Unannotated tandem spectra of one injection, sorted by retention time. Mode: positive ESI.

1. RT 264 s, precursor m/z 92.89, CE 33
[61.06 0.7]
[74.90 0.9]
[93.03 100.0]

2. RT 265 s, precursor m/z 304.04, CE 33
[199.12 20.2]
[285.29 7.9]
[286.18 12.6]
[286.92 100.0]

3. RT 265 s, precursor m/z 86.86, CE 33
[85.89 67.9]
[86.94 100.0]

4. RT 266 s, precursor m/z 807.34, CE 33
[522.32 7.4]
[613.36 46.5]
[645.38 100.0]
[652.47 6.2]
[684.50 21.8]
[775.56 81.9]

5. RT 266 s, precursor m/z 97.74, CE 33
[54.88 1.8]
[68.93 4.1]
[97.84 100.0]

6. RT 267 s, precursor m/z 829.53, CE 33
[797.46 100.0]
[798.50 38.1]

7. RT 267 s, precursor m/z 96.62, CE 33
[95.90 100.0]
[96.93 71.6]

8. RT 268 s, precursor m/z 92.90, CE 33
[60.90 3.4]
[93.02 100.0]

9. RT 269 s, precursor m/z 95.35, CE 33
[93.94 44.0]
[95.02 100.0]

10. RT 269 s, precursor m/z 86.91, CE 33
[68.97 0.6]
[86.86 100.0]

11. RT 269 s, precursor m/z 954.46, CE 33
[627.30 6.8]
[639.41 9.2]
[669.52 6.9]
[760.57 5.6]
[792.47 100.0]
[793.57 5.0]
[831.53 10.7]
[922.61 6.4]

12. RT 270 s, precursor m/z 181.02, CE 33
[132.06 4.1]
[133.04 62.4]
[134.01 100.0]
[135.09 20.2]
[148.98 4.3]
[162.05 5.9]
[163.04 37.5]

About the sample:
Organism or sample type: Nicotiana tabacum
Strain: White Burley
Material: leaf
Method: LC-MS positive ion mode, Thermo LTQ
Title: M-CMV infected Nicotiana tabacum
Repository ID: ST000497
